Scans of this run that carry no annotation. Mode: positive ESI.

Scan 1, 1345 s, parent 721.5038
1) 101.1398,70%
2) 123.0429,82%
3) 371.1635,100%
4) 387.6596,78%
5) 467.0617,56%
6) 514.6731,56%
7) 564.1590,75%
8) 605.3726,87%

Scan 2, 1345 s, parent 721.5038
1) 475.2533,17%
2) 547.5729,19%
3) 563.4139,19%
4) 636.3978,45%
5) 637.1649,17%
6) 647.2555,32%
7) 660.6349,23%
8) 661.5486,100%
9) 663.4008,25%
10) 685.6210,23%
11) 694.5962,45%
12) 702.6001,66%
13) 703.5451,78%
14) 704.5361,76%

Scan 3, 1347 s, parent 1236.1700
1) 877.1060,10%
2) 937.0871,10%
3) 943.4596,7%
4) 1021.7543,13%
5) 1098.8650,58%
6) 1112.8063,16%
7) 1119.6525,8%
8) 1146.2921,7%
9) 1187.0013,100%
10) 1200.9484,32%
11) 1202.8998,60%
12) 1209.4720,7%
13) 1217.9532,22%
14) 1218.9713,48%

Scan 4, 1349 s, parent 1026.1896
1) 147.0651,23%
2) 149.0444,61%
3) 221.0838,47%
4) 239.0950,13%
5) 281.0509,20%
6) 341.0177,16%
7) 400.9832,29%
8) 460.9497,33%
9) 534.9686,37%
10) 594.9356,54%
11) 654.9009,34%
12) 668.9531,21%
13) 728.9202,100%
14) 742.9728,25%

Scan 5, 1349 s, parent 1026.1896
1) 904.8868,29%
2) 992.9186,100%
3) 1008.9767,14%

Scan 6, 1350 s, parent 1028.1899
1) 906.1316,4%
2) 907.0024,22%
3) 994.9692,100%
4) 1011.1100,16%

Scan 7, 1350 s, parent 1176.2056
1) 951.8978,6%
2) 966.0532,11%
3) 1039.7454,51%
4) 1040.7179,3%
5) 1053.8983,22%
6) 1070.1444,5%
7) 1127.9452,43%
8) 1128.6517,5%
9) 1141.4062,15%
10) 1142.0842,100%
11) 1143.8916,20%
12) 1158.8396,6%
13) 1160.0288,23%

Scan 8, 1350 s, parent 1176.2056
1) 876.9265,3%
2) 950.9218,7%
3) 964.9930,10%
4) 1039.0031,37%
5) 1053.0853,12%
6) 1126.9602,38%
7) 1140.9655,100%
8) 1142.3312,3%
9) 1143.0165,9%
10) 1157.7544,4%
11) 1158.9967,23%

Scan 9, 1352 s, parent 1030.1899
1) 908.0629,6%
2) 908.9644,21%
3) 996.9103,100%
4) 1012.9540,17%

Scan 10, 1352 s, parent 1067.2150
1) 896.7952,15%
2) 903.2735,14%
3) 946.7153,29%
4) 962.8608,13%
5) 979.0186,26%
6) 982.6181,33%
7) 994.0331,17%
8) 1007.0210,44%
9) 1007.8424,39%
10) 1009.1774,33%
11) 1031.2756,14%
12) 1048.9329,75%
13) 1049.7485,100%
14) 1052.3428,23%

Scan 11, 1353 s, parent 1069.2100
1) 720.4035,34%
2) 760.7762,35%
3) 791.6823,38%
4) 848.2207,36%
5) 865.9368,45%
6) 950.9537,30%
7) 965.0004,100%
8) 981.2112,52%
9) 984.4122,42%
10) 1007.7733,56%
11) 1033.0470,50%
12) 1050.9681,52%
13) 1051.7689,38%
14) 1052.9426,69%

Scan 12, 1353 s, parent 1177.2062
1) 745.9399,4%
2) 951.8615,5%
3) 954.0331,8%
4) 967.8782,12%
5) 1041.0785,14%
6) 1042.0164,32%
7) 1055.2545,5%
8) 1056.0895,14%
9) 1129.3894,16%
10) 1130.1271,47%
11) 1143.9519,100%
12) 1145.9573,13%
13) 1160.9689,7%
14) 1162.0106,20%

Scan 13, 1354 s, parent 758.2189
1) 147.0653,20%
2) 149.0445,57%
3) 221.0839,48%
4) 225.0423,28%
5) 239.0945,15%
6) 281.0505,100%
7) 299.0608,63%
8) 326.9649,12%
9) 341.0169,73%
10) 344.9754,15%
11) 355.0689,45%
12) 359.0277,47%
13) 415.0359,58%
14) 429.0876,19%

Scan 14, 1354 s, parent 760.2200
1) 149.0444,81%
2) 221.0837,62%
3) 281.0503,100%
4) 282.0507,39%
5) 283.0475,46%
6) 299.0606,61%
7) 341.0165,62%
8) 342.0171,32%
9) 343.0144,43%
10) 355.0687,39%
11) 357.0668,35%
12) 359.0275,39%
13) 415.0356,34%
14) 417.0333,50%

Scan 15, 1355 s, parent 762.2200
1) 149.0446,98%
2) 151.0412,36%
3) 221.0840,55%
4) 223.0801,38%
5) 281.0504,85%
6) 282.0513,54%
7) 283.0477,100%
8) 299.0609,51%
9) 300.0614,39%
10) 301.0585,64%
11) 343.0147,73%
12) 357.0670,46%
13) 361.0255,54%
14) 417.0339,61%

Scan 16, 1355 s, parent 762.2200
1) 280.9630,69%
2) 281.9765,58%
3) 282.9702,97%
4) 283.9623,32%
5) 284.9501,23%
6) 300.9300,20%
7) 430.0161,22%
8) 431.0087,59%
9) 431.9769,35%
10) 433.0009,37%
11) 504.0492,26%
12) 504.9964,98%
13) 506.0177,66%
14) 506.9952,100%

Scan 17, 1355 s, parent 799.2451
1) 547.3041,18%
2) 563.3766,29%
3) 713.8058,32%
4) 714.4589,14%
5) 725.4687,16%
6) 737.7476,20%
7) 738.5963,15%
8) 739.6037,56%
9) 741.6144,16%
10) 749.5795,18%
11) 762.5889,12%
12) 772.4514,13%
13) 780.5476,64%
14) 781.6468,100%

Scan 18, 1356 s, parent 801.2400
1) 312.7459,23%
2) 475.4317,27%
3) 483.3768,25%
4) 487.3594,25%
5) 549.2557,18%
6) 586.9326,32%
7) 630.4829,34%
8) 666.4939,100%
9) 674.0346,26%
10) 727.7449,55%
11) 729.8090,24%
12) 741.9918,51%
13) 743.3359,81%
14) 783.3235,86%

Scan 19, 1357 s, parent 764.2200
1) 281.0626,37%
2) 282.0714,38%
3) 283.0334,99%
4) 284.0363,57%
5) 285.0367,49%
6) 431.0795,33%
7) 432.0884,39%
8) 433.0579,56%
9) 434.0476,22%
10) 505.0906,33%
11) 506.0875,54%
12) 507.0800,100%
13) 508.0877,51%
14) 509.0708,53%

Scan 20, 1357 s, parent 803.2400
1) 342.0654,15%
2) 413.2820,47%
3) 460.8512,24%
4) 599.5667,15%
5) 643.2395,26%
6) 715.7183,23%
7) 716.7039,15%
8) 742.7499,60%
9) 743.5881,16%
10) 749.3795,19%
11) 767.3937,45%
12) 773.6180,16%
13) 784.8684,47%
14) 785.7118,100%

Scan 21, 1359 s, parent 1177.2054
1) 892.8723,4%
2) 953.0026,18%
3) 966.9200,12%
4) 1040.2178,7%
5) 1041.0298,36%
6) 1055.1567,16%
7) 1070.4337,5%
8) 1071.1736,7%
9) 1128.0159,8%
10) 1129.0056,28%
11) 1142.9572,100%
12) 1145.2039,7%
13) 1159.7351,5%
14) 1161.0072,6%

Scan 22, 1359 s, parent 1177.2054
1) 817.7172,4%
2) 951.9164,7%
3) 965.8148,10%
4) 1038.6835,11%
5) 1040.0452,53%
6) 1054.1003,16%
7) 1055.9595,6%
8) 1070.0027,10%
9) 1127.3406,13%
10) 1128.0402,27%
11) 1142.0397,100%
12) 1142.7196,7%
13) 1143.9685,12%
14) 1160.2323,9%

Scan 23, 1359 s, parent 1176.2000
1) 681.9291,5%
2) 817.1671,4%
3) 877.0317,9%
4) 950.9206,19%
5) 964.9771,29%
6) 1038.9460,82%
7) 1052.4192,4%
8) 1053.0212,19%
9) 1069.0295,7%
10) 1126.9020,67%
11) 1140.4653,28%
12) 1141.1033,100%
13) 1143.0221,12%
14) 1159.1182,13%

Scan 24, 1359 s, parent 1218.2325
1) 597.4127,55%
2) 727.6825,77%
3) 901.8575,78%
4) 915.1916,52%
5) 950.9423,52%
6) 954.8436,48%
7) 989.8388,57%
8) 1144.9590,81%
9) 1155.8798,46%
10) 1160.5538,45%
11) 1175.8225,58%
12) 1176.6603,94%
13) 1180.2811,54%
14) 1201.9683,100%

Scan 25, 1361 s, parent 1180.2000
1) 954.1077,6%
2) 955.0716,6%
3) 968.9971,10%
4) 1041.0634,8%
5) 1042.9532,70%
6) 1057.0626,21%
7) 1073.0797,9%
8) 1129.9962,11%
9) 1131.1062,66%
10) 1143.7981,11%
11) 1144.5082,20%
12) 1145.2090,100%
13) 1147.0383,20%
14) 1163.2349,12%

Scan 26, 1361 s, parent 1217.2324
1) 851.1084,52%
2) 857.5258,40%
3) 929.9678,34%
4) 970.6048,33%
5) 986.7910,36%
6) 1028.8906,31%
7) 1055.0503,29%
8) 1131.9963,55%
9) 1157.0966,100%
10) 1181.4949,30%
11) 1199.1971,66%
12) 1199.8800,28%
13) 1200.7240,38%
14) 1211.5643,55%

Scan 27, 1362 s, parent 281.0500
1) 137.0580,7%
2) 149.0484,7%
3) 151.1306,12%
4) 185.0838,6%
5) 205.0614,7%
6) 206.0285,27%
7) 207.0810,28%
8) 209.0659,7%
9) 235.2076,9%
10) 245.2101,17%
11) 253.0594,10%
12) 263.1512,100%
13) 264.1607,7%
14) 265.0382,19%

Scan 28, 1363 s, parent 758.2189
1) 147.0652,20%
2) 149.0444,55%
3) 221.0838,46%
4) 225.0423,26%
5) 239.0942,14%
6) 281.0504,100%
7) 299.0607,64%
8) 326.9650,12%
9) 341.0167,68%
10) 344.9754,13%
11) 355.0688,46%
12) 359.0277,47%
13) 415.0356,57%
14) 429.0876,16%

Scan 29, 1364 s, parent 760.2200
1) 147.0652,31%
2) 149.0443,85%
3) 221.0838,56%
4) 225.0423,40%
5) 281.0504,100%
6) 282.0508,47%
7) 283.0472,43%
8) 299.0609,71%
9) 341.0164,64%
10) 343.0150,44%
11) 355.0693,31%
12) 359.0280,42%
13) 415.0343,31%
14) 417.0331,58%

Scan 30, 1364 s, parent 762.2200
1) 281.0266,64%
2) 282.0213,43%
3) 282.9750,100%
4) 284.0571,31%
5) 285.0436,18%
6) 430.0408,25%
7) 430.9976,58%
8) 432.0823,21%
9) 433.0616,25%
10) 504.1882,24%
11) 505.0270,85%
12) 505.9938,56%
13) 506.9973,85%
14) 744.9688,18%

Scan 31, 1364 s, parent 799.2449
1) 337.1771,16%
2) 540.1307,16%
3) 563.4272,16%
4) 628.7263,17%
5) 681.4660,15%
6) 710.6401,22%
7) 714.3625,22%
8) 722.6160,29%
9) 725.7493,13%
10) 739.4742,22%
11) 763.5582,24%
12) 765.5742,23%
13) 781.7941,100%
14) 782.6772,15%

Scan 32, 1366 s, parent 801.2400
1) 489.3345,11%
2) 547.5424,15%
3) 548.4346,19%
4) 549.5012,26%
5) 686.4642,12%
6) 713.5276,12%
7) 726.7147,11%
8) 740.9022,21%
9) 741.7407,85%
10) 753.7984,14%
11) 755.7000,15%
12) 764.4602,44%
13) 782.5853,68%
14) 783.6812,100%

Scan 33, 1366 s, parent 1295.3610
1) 281.1630,9%
2) 340.9649,9%
3) 355.1245,29%
4) 357.0785,10%
5) 429.1189,25%
6) 430.1680,14%
7) 431.1743,15%
8) 445.1010,10%
9) 503.0723,17%
10) 505.1899,12%
11) 1245.3284,12%
12) 1259.9745,19%
13) 1260.5923,26%
14) 1261.2378,100%

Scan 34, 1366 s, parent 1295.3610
1) 281.1116,9%
2) 325.1237,7%
3) 341.2306,5%
4) 355.1705,16%
5) 356.1697,16%
6) 429.1126,32%
7) 430.0867,16%
8) 503.2404,21%
9) 504.1696,5%
10) 929.6323,4%
11) 1105.8915,5%
12) 1258.3837,12%
13) 1259.3560,30%
14) 1260.3269,100%

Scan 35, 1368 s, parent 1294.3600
1) 281.0620,16%
2) 325.0573,13%
3) 340.9440,14%
4) 355.0980,68%
5) 373.0387,8%
6) 429.0935,31%
7) 445.0970,12%
8) 503.0358,18%
9) 577.1176,20%
10) 1003.7087,8%
11) 1208.4667,10%
12) 1257.9664,48%
13) 1259.0437,100%
14) 1262.5088,7%

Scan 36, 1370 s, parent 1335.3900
1) 685.7792,20%
2) 892.7071,19%
3) 1113.2190,30%
4) 1131.0216,16%
5) 1151.3079,27%
6) 1164.0386,13%
7) 1173.0095,13%
8) 1222.9205,18%
9) 1235.1392,11%
10) 1246.0273,11%
11) 1246.8569,17%
12) 1273.3206,11%
13) 1276.0861,19%
14) 1317.4358,100%

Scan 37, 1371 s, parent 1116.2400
1) 817.0118,6%
2) 831.0207,5%
3) 891.0908,5%
4) 904.9352,26%
5) 978.9725,21%
6) 992.9728,100%
7) 1008.9950,61%
8) 1028.0165,5%
9) 1066.9590,50%
10) 1080.1307,6%
11) 1081.0834,15%
12) 1083.0157,26%
13) 1097.7856,8%
14) 1099.0189,37%

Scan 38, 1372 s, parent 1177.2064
1) 945.4183,25%
2) 1040.9467,20%
3) 1055.3024,25%
4) 1070.8102,15%
5) 1093.5305,67%
6) 1096.8125,15%
7) 1117.8041,45%
8) 1118.7236,16%
9) 1128.4580,33%
10) 1129.1577,34%
11) 1131.8998,37%
12) 1144.1816,18%
13) 1160.3497,92%
14) 1161.1813,100%

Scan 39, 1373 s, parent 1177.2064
1) 337.3589,68%
2) 742.4481,23%
3) 951.9294,23%
4) 966.1198,39%
5) 974.1691,28%
6) 1039.0763,27%
7) 1070.3668,39%
8) 1128.0973,63%
9) 1132.7007,46%
10) 1134.2053,28%
11) 1141.4620,27%
12) 1142.2079,27%
13) 1158.9678,70%
14) 1160.0975,100%

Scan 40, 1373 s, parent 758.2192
1) 147.0653,22%
2) 149.0445,65%
3) 221.0838,49%
4) 225.0424,28%
5) 239.0946,15%
6) 281.0505,100%
7) 285.0090,15%
8) 299.0609,62%
9) 326.9651,13%
10) 341.0169,75%
11) 344.9759,16%
12) 355.0690,39%
13) 359.0277,48%
14) 415.0359,52%

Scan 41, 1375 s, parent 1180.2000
1) 309.3158,38%
2) 489.6770,18%
3) 603.5536,27%
4) 655.5203,19%
5) 711.7281,26%
6) 977.8751,29%
7) 1017.9616,25%
8) 1090.8746,29%
9) 1105.9236,40%
10) 1120.3623,26%
11) 1121.8633,43%
12) 1144.5983,36%
13) 1161.8047,70%
14) 1162.9100,100%

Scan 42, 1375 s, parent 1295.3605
1) 281.1010,12%
2) 356.0440,21%
3) 371.0958,15%
4) 429.1048,18%
5) 430.2445,13%
6) 503.1005,17%
7) 1025.8452,13%
8) 1041.4187,12%
9) 1047.8866,13%
10) 1190.2738,11%
11) 1209.0719,13%
12) 1211.5724,15%
13) 1261.1212,100%
14) 1278.3439,27%

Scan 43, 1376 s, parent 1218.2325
1) 468.4662,65%
2) 670.6534,48%
3) 801.2755,46%
4) 863.1730,57%
5) 942.2079,41%
6) 1044.8702,78%
7) 1068.9275,49%
8) 1134.4414,81%
9) 1156.1987,36%
10) 1161.3663,95%
11) 1173.1877,31%
12) 1173.8588,63%
13) 1183.9478,48%
14) 1201.2178,100%

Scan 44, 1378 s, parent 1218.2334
1) 591.6190,38%
2) 823.8464,34%
3) 967.0286,47%
4) 1017.8914,33%
5) 1104.1434,42%
6) 1111.6902,35%
7) 1116.0347,42%
8) 1130.0334,35%
9) 1158.6528,36%
10) 1159.6943,49%
11) 1166.5219,52%
12) 1169.9884,34%
13) 1199.7113,82%
14) 1200.7244,100%

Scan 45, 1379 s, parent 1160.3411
1) 430.2946,39%
2) 698.8233,26%
3) 757.8093,26%
4) 891.5879,25%
5) 926.7961,35%
6) 1028.7025,54%
7) 1042.9738,28%
8) 1073.2639,100%
9) 1100.8795,85%
10) 1111.9299,74%
11) 1116.2350,46%
12) 1126.2784,72%
13) 1142.3383,23%
14) 1143.4264,50%

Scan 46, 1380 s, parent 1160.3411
1) 358.9304,33%
2) 429.0311,34%
3) 941.4565,26%
4) 953.1523,21%
5) 955.8261,30%
6) 967.8101,21%
7) 1071.7379,33%
8) 1075.6682,45%
9) 1097.3641,28%
10) 1100.9484,26%
11) 1110.6505,42%
12) 1111.4307,59%
13) 1141.8008,67%
14) 1142.7722,100%

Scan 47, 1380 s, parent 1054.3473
1) 280.8805,28%
2) 340.8959,15%
3) 355.0394,27%
4) 428.9670,56%
5) 502.9965,52%
6) 877.9183,16%
7) 892.0350,14%
8) 962.1570,19%
9) 963.1292,27%
10) 965.0555,33%
11) 965.9751,100%
12) 994.0284,15%
13) 1035.6517,28%
14) 1036.6052,26%

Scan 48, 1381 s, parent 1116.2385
1) 891.9460,7%
2) 906.0681,14%
3) 979.7972,33%
4) 993.0681,9%
5) 994.0060,36%
6) 1010.1136,28%
7) 1067.1136,9%
8) 1068.0474,62%
9) 1080.9662,10%
10) 1082.0454,100%
11) 1082.8639,7%
12) 1084.0865,22%
13) 1099.0410,7%
14) 1099.9720,42%

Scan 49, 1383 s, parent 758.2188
1) 147.0655,20%
2) 149.0447,57%
3) 221.0842,48%
4) 225.0426,23%
5) 239.0950,12%
6) 281.0509,100%
7) 299.0612,65%
8) 326.9653,11%
9) 341.0172,74%
10) 344.9764,14%
11) 355.0694,43%
12) 359.0283,45%
13) 415.0363,55%
14) 429.0880,18%

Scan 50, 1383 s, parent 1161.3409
1) 281.1703,64%
2) 685.5745,27%
3) 800.8620,31%
4) 827.3159,44%
5) 1027.0162,27%
6) 1031.5640,41%
7) 1055.7897,29%
8) 1078.4258,34%
9) 1103.4949,100%
10) 1107.7681,32%
11) 1114.0182,63%
12) 1121.8949,36%
13) 1145.0210,80%
14) 1147.2731,34%

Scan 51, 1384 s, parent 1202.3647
1) 676.7083,42%
2) 811.7588,51%
3) 855.7964,63%
4) 898.0110,38%
5) 932.7863,40%
6) 967.8604,46%
7) 970.9132,56%
8) 1115.0107,61%
9) 1130.1129,44%
10) 1140.4011,60%
11) 1142.8014,56%
12) 1177.5930,100%
13) 1185.3629,89%
14) 1186.1182,58%

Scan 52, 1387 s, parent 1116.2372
1) 905.1505,13%
2) 919.1673,8%
3) 978.9117,7%
4) 983.7937,4%
5) 992.3630,7%
6) 993.0898,47%
7) 1008.9892,100%
8) 1027.8630,8%
9) 1056.0507,4%
10) 1067.0815,23%
11) 1081.0623,33%
12) 1083.0004,10%
13) 1097.8136,11%
14) 1098.9856,23%

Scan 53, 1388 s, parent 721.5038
1) 97.9522,53%
2) 112.0116,43%
3) 123.0417,77%
4) 197.0776,57%
5) 214.9442,47%
6) 371.1625,100%
7) 385.1737,64%
8) 502.0453,52%
9) 550.4173,48%
10) 578.6303,47%
11) 605.3788,77%
12) 667.4821,64%

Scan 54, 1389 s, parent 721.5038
1) 517.3129,4%
2) 633.4041,5%
3) 636.4761,12%
4) 647.4898,6%
5) 658.7121,4%
6) 660.6742,8%
7) 661.5897,18%
8) 663.3568,6%
9) 685.7211,9%
10) 686.6418,4%
11) 702.6817,13%
12) 703.6411,41%
13) 704.5179,15%
14) 721.4964,100%

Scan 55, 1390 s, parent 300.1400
1) 99.0870,11%
2) 101.1053,14%
3) 165.1111,21%
4) 185.2020,51%
5) 200.2253,20%
6) 207.9268,25%
7) 225.0579,20%
8) 240.9270,39%
9) 241.9739,17%
10) 245.3072,22%
11) 265.1122,31%
12) 273.9091,33%
13) 282.2578,100%
14) 283.1961,84%

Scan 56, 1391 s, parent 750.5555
1) 603.5961,27%
2) 663.5580,62%
3) 665.2719,41%
4) 687.3332,41%
5) 688.6339,24%
6) 689.8040,33%
7) 690.5507,67%
8) 692.4360,29%
9) 714.6414,28%
10) 715.5784,49%
11) 723.6769,22%
12) 731.7524,78%
13) 732.7243,100%
14) 733.6354,58%

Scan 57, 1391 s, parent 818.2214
1) 149.0446,37%
2) 221.0838,47%
3) 225.0424,17%
4) 266.9981,17%
5) 281.0505,54%
6) 285.0089,25%
7) 299.0605,36%
8) 341.0171,33%
9) 355.0686,100%
10) 359.0277,18%
11) 400.9829,16%
12) 415.0364,22%
13) 729.9213,16%
14) 739.5210,16%

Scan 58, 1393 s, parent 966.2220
1) 147.0654,25%
2) 149.0445,75%
3) 221.0839,65%
4) 225.0424,20%
5) 239.0946,18%
6) 281.0506,23%
7) 299.0609,14%
8) 341.0173,11%
9) 400.9837,17%
10) 460.9502,32%
11) 475.0014,11%
12) 534.9687,44%
13) 594.9355,58%
14) 668.9547,100%

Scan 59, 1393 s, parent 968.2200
1) 147.0653,22%
2) 149.0445,84%
3) 221.0842,61%
4) 223.0820,14%
5) 225.0426,17%
6) 281.0509,20%
7) 535.9695,16%
8) 536.9677,36%
9) 594.9359,18%
10) 595.9365,15%
11) 596.9348,44%
12) 668.9560,19%
13) 669.9535,29%
14) 670.9537,100%

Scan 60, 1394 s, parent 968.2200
1) 772.9362,4%
2) 847.0301,13%
3) 933.6457,3%
4) 935.0363,100%
5) 949.9335,4%
6) 951.0831,46%

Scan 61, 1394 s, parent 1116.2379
1) 818.9062,8%
2) 892.9219,25%
3) 907.1836,9%
4) 979.3541,9%
5) 980.2166,10%
6) 981.0344,85%
7) 995.0307,33%
8) 1011.0537,19%
9) 1068.9893,100%
10) 1081.9487,7%
11) 1082.9741,35%
12) 1084.9657,50%
13) 1099.5392,10%
14) 1101.0033,22%

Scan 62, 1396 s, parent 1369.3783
1) 340.9659,24%
2) 341.9514,7%
3) 354.9807,26%
4) 356.1495,12%
5) 357.0367,7%
6) 429.0015,41%
7) 430.0773,14%
8) 431.0448,12%
9) 431.7724,7%
10) 505.0051,10%
11) 653.2815,8%
12) 1318.9391,13%
13) 1334.4376,51%
14) 1335.2004,100%

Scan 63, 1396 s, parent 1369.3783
1) 324.9943,7%
2) 354.8976,25%
3) 356.1392,14%
4) 371.0692,12%
5) 429.1631,28%
6) 430.1361,33%
7) 503.1100,23%
8) 504.0453,12%
9) 1284.7472,7%
10) 1308.2150,10%
11) 1318.4878,8%
12) 1332.6161,23%
13) 1333.5505,20%
14) 1334.2285,100%

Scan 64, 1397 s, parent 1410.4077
1) 806.8518,42%
2) 850.5829,29%
3) 934.1250,30%
4) 939.7550,50%
5) 953.8767,37%
6) 1261.1741,28%
7) 1291.2754,65%
8) 1318.3640,48%
9) 1321.3732,49%
10) 1322.9739,78%
11) 1325.9065,100%
12) 1368.8789,32%
13) 1375.1403,78%
14) 1393.4451,74%

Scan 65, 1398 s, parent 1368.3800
1) 324.9081,22%
2) 355.0483,60%
3) 371.0184,11%
4) 429.0456,64%
5) 445.1520,19%
6) 503.1234,52%
7) 872.1740,9%
8) 1111.3690,9%
9) 1282.9919,14%
10) 1316.7482,12%
11) 1330.4398,9%
12) 1331.3839,11%
13) 1332.6746,99%
14) 1333.4016,100%

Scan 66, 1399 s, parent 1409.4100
1) 931.4275,43%
2) 1125.7366,33%
3) 1132.1221,33%
4) 1158.9948,37%
5) 1278.9647,72%
6) 1316.4542,100%
7) 1324.4983,73%
8) 1341.7375,36%
9) 1348.4225,38%
10) 1351.0762,50%
11) 1365.3019,33%
12) 1366.9762,58%
13) 1390.9615,83%
14) 1391.6663,71%

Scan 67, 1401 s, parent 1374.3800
1) 170.1854,83%
2) 195.8665,87%
3) 350.1335,92%
4) 369.1733,97%
5) 380.8045,82%
6) 428.4113,90%
7) 826.3295,80%
8) 833.3404,80%
9) 899.3311,100%
10) 914.7958,86%
11) 976.0698,86%
12) 1127.8528,80%
13) 1315.6062,93%
14) 1359.3051,90%

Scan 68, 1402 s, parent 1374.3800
1) 357.0258,46%
2) 722.7784,33%
3) 1272.7694,59%
4) 1284.4280,27%
5) 1323.1779,26%
6) 1328.7218,31%
7) 1339.0981,100%
8) 1356.9235,60%

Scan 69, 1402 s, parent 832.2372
1) 147.0653,10%
2) 149.0446,31%
3) 221.0840,47%
4) 225.0424,16%
5) 239.0947,14%
6) 266.9985,12%
7) 281.0506,49%
8) 285.0092,19%
9) 299.0610,32%
10) 341.0171,28%
11) 355.0692,100%
12) 359.0279,18%
13) 400.9835,13%
14) 415.0360,25%

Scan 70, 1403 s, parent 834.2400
1) 149.0446,52%
2) 221.0840,69%
3) 225.0425,23%
4) 281.0507,60%
5) 282.0513,19%
6) 283.0477,23%
7) 285.0092,25%
8) 299.0611,36%
9) 341.0171,30%
10) 343.0148,20%
11) 355.0693,100%
12) 356.0699,48%
13) 357.0670,66%
14) 417.0338,20%

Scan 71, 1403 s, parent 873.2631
1) 309.3323,73%
2) 626.0101,28%
3) 785.0433,27%
4) 789.0089,30%
5) 797.8090,31%
6) 799.3446,40%
7) 812.8033,67%
8) 826.7863,29%
9) 837.3480,53%
10) 838.4693,35%
11) 854.7331,100%
12) 855.8177,59%
13) 856.6008,27%
14) 864.1026,32%

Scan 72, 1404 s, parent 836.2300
1) 149.0446,50%
2) 221.0839,57%
3) 223.0805,32%
4) 281.0506,45%
5) 282.0510,25%
6) 283.0479,42%
7) 299.0611,29%
8) 301.0586,26%
9) 343.0148,27%
10) 355.0693,56%
11) 356.0697,49%
12) 357.0669,100%
13) 358.0673,36%
14) 417.0336,29%

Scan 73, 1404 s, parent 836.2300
1) 269.0224,10%
2) 281.0404,15%
3) 282.0437,11%
4) 283.0338,19%
5) 355.0680,46%
6) 356.0846,50%
7) 357.0548,100%
8) 358.0528,41%
9) 359.0489,30%
10) 431.0562,15%
11) 432.0839,6%
12) 505.0880,14%
13) 506.0740,8%
14) 507.1563,10%

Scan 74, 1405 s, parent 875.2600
1) 253.0110,19%
2) 319.2743,14%
3) 355.1163,28%
4) 467.4167,12%
5) 531.4265,11%
6) 541.5434,14%
7) 604.4218,19%
8) 618.5179,17%
9) 701.1379,64%
10) 790.4365,26%
11) 812.3109,25%
12) 839.0697,41%
13) 850.7966,36%
14) 856.8162,100%

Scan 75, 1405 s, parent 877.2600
1) 221.2148,27%
2) 529.0307,26%
3) 535.2335,32%
4) 749.3330,41%
5) 776.6179,53%
6) 788.8632,65%
7) 790.3442,32%
8) 797.6682,29%
9) 802.0880,36%
10) 814.6479,45%
11) 817.7752,39%
12) 838.8386,55%
13) 858.5614,100%
14) 859.6367,40%

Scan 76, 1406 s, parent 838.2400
1) 149.0447,51%
2) 151.0413,29%
3) 221.0841,47%
4) 222.0847,26%
5) 223.0805,48%
6) 281.0508,27%
7) 282.0510,30%
8) 283.0479,51%
9) 301.0589,38%
10) 343.0150,29%
11) 356.0700,36%
12) 357.0672,100%
13) 358.0675,67%
14) 359.0645,63%

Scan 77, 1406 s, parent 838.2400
1) 268.9804,11%
2) 283.0154,21%
3) 284.0323,11%
4) 285.0211,12%
5) 355.0610,26%
6) 356.0554,36%
7) 357.0431,100%
8) 358.0478,73%
9) 359.0316,77%
10) 360.0374,21%
11) 361.0229,12%
12) 431.0357,10%
13) 433.0571,12%
14) 507.0621,15%

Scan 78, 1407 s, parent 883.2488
1) 783.6949,8%
2) 795.7452,7%
3) 797.6713,9%
4) 798.3651,9%
5) 820.8674,9%
6) 821.8797,14%
7) 822.7124,10%
8) 823.7174,29%
9) 847.4805,12%
10) 857.3322,8%
11) 864.6159,44%
12) 865.7168,100%
13) 866.7786,7%
14) 875.4617,12%

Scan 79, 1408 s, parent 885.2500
1) 699.8315,8%
2) 797.6197,12%
3) 800.5627,11%
4) 811.7747,11%
5) 821.8509,8%
6) 822.7700,9%
7) 823.9323,24%
8) 824.7620,38%
9) 825.6409,45%
10) 826.6719,10%
11) 838.6808,14%
12) 849.6622,13%
13) 866.7296,100%
14) 867.7846,63%

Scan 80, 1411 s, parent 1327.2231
1) 810.9401,63%
2) 885.5242,47%
3) 1026.0266,46%
4) 1029.8352,53%
5) 1049.7994,52%
6) 1096.0311,53%
7) 1198.1396,100%
8) 1235.7634,61%
9) 1243.3966,95%
10) 1265.3801,51%
11) 1268.2128,65%
12) 1269.8384,92%
13) 1277.1210,67%
14) 1309.6636,91%

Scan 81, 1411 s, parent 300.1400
1) 95.1285,7%
2) 109.1214,15%
3) 112.1055,8%
4) 204.1063,12%
5) 211.1130,12%
6) 225.2106,11%
7) 236.2477,9%
8) 240.1233,82%
9) 254.2809,15%
10) 256.1399,12%
11) 264.2513,10%
12) 272.1252,17%
13) 282.2619,60%
14) 283.2022,100%

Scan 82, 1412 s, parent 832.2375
1) 147.0653,12%
2) 149.0445,32%
3) 221.0839,50%
4) 225.0426,18%
5) 239.0946,13%
6) 266.9982,12%
7) 281.0507,50%
8) 285.0091,19%
9) 299.0609,35%
10) 341.0171,28%
11) 355.0691,100%
12) 359.0277,18%
13) 400.9837,14%
14) 415.0361,24%

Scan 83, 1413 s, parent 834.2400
1) 149.0444,54%
2) 221.0837,77%
3) 222.0840,19%
4) 225.0426,26%
5) 281.0500,56%
6) 282.0513,22%
7) 283.0470,22%
8) 285.0089,27%
9) 299.0605,38%
10) 341.0167,25%
11) 355.0691,100%
12) 356.0698,49%
13) 357.0666,70%
14) 417.0334,22%

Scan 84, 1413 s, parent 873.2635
1) 309.3258,19%
2) 623.8063,42%
3) 699.7629,15%
4) 743.5969,21%
5) 785.8530,15%
6) 788.4233,26%
7) 812.8480,69%
8) 813.8555,42%
9) 814.8082,22%
10) 826.6378,19%
11) 827.7845,20%
12) 838.7723,32%
13) 854.7108,100%
14) 855.9187,53%

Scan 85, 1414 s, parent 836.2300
1) 266.9817,9%
2) 268.9997,11%
3) 281.1223,12%
4) 282.1125,11%
5) 283.0396,12%
6) 355.0310,44%
7) 355.9985,57%
8) 356.9666,100%
9) 358.0251,50%
10) 359.0149,34%
11) 431.0297,9%
12) 433.0711,9%
13) 506.0179,10%
14) 507.0691,9%

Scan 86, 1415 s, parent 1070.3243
1) 250.9443,8%
2) 267.0259,25%
3) 280.9585,36%
4) 325.0056,20%
5) 340.9498,63%
6) 355.0197,97%
7) 358.9292,11%
8) 371.0241,96%
9) 429.1077,74%
10) 445.0622,100%
11) 503.0228,26%
12) 519.0404,24%
13) 1051.9427,10%
14) 1052.7859,10%

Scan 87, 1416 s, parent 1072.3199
1) 280.9294,29%
2) 341.0231,42%
3) 354.9617,86%
4) 356.1186,38%
5) 357.0172,57%
6) 371.0791,100%
7) 372.1093,49%
8) 373.0840,26%
9) 429.1164,38%
10) 430.0596,27%
11) 445.1196,57%
12) 446.0579,33%
13) 447.1557,56%
14) 1053.8752,27%

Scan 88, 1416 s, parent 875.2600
1) 311.3411,35%
2) 395.1260,34%
3) 701.7651,31%
4) 743.8892,36%
5) 753.7703,32%
6) 767.7983,57%
7) 790.4859,53%
8) 798.9014,31%
9) 814.6915,56%
10) 815.7438,68%
11) 826.6553,31%
12) 839.2594,58%
13) 856.6624,100%
14) 857.9098,83%

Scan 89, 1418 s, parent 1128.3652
1) 280.8963,14%
2) 340.8926,14%
3) 354.9227,46%
4) 429.0134,30%
5) 430.0015,25%
6) 502.9359,27%
7) 504.0822,29%
8) 794.6779,18%
9) 1038.0856,39%
10) 1069.0283,34%
11) 1071.1661,14%
12) 1093.7133,29%
13) 1110.7010,69%
14) 1111.7113,100%

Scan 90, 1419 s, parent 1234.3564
1) 429.0551,34%
2) 683.3804,38%
3) 1021.4509,45%
4) 1064.9442,27%
5) 1104.7421,34%
6) 1121.9133,30%
7) 1150.5024,28%
8) 1174.3135,45%
9) 1175.9357,86%
10) 1196.7007,23%
11) 1200.0673,34%
12) 1216.9626,82%
13) 1218.0354,100%
14) 1218.7684,42%

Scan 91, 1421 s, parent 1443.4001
1) 341.1099,26%
2) 355.0627,22%
3) 356.0166,8%
4) 371.1259,10%
5) 429.1499,38%
6) 430.1200,13%
7) 431.0692,7%
8) 503.1564,10%
9) 504.2745,8%
10) 505.1699,8%
11) 1392.5261,9%
12) 1408.3901,44%
13) 1409.3385,100%
14) 1425.4465,10%

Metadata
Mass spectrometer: LTQ Velos ETD
Study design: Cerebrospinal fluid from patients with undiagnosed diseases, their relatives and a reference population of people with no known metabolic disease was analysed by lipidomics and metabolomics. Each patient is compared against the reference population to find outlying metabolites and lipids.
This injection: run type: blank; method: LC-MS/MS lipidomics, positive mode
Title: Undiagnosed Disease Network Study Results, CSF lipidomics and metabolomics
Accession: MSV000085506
